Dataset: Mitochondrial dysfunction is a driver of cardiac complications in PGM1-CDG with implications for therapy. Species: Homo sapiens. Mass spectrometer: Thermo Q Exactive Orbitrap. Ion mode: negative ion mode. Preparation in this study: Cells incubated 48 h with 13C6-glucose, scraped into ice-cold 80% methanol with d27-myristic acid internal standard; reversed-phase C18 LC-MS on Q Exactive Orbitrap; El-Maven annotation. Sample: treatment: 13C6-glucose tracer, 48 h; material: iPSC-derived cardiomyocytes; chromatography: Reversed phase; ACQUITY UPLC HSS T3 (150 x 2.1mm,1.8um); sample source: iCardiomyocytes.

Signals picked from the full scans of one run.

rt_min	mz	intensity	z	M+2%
0.95	283.028	8.5e6	1	14
0.95	316.978	3.6e6	1	40
0.95	269.013	1.2e6	-	-
0.95	467.968	9.3e5	-	-
0.95	385.964	7.6e5	-	-
0.95	433.019	6.4e5	-	-
0.95	351.015	6.1e5	-	-
0.95	314.978	4.7e5	-	-
0.96	142.020	7.5e6	-	-
0.96	481.983	5.5e6	-	-
0.96	399.980	4.4e6	1	-
0.96	365.031	4.2e6	-	-
0.96	398.982	1.7e6	-	-
0.96	480.986	1.5e6	-	-
0.96	563.987	9.5e5	-	-
0.96	284.029	7.1e5	1	-
0.96	400.977	6.4e5	-	-
0.96	562.990	5.2e5	-	-
0.96	333.950	4.8e5	-	-
0.97	127.001	9.4e6	1	-
0.97	209.004	2.1e6	1	-
0.97	497.957	1.9e6	1	-
0.97	141.015	1.4e6	-	-
0.97	415.954	1.1e6	-	-
0.97	579.961	6.3e5	-	-
0.97	496.960	4.8e5	-	-
0.98	291.007	3.8e6	1	-
0.98	455.014	1.3e6	1	-
0.98	155.033	4.8e5	-	-
0.99	156.991	1.4e7	-	-
1.01	373.010	2.3e6	1	-
1.01	470.988	1.2e6	-	-
1.01	619.021	5.5e5	1	-
1.02	388.029	3.7e6	-	-
1.02	306.981	1.3e6	-	-
1.02	537.018	8.5e5	-	-
1.02	903.002	5.3e5	-	-
1.03	141.014	1.6e6	-	-
1.03	127.997	1.4e6	-	-
1.03	169.048	8.7e5	-	-
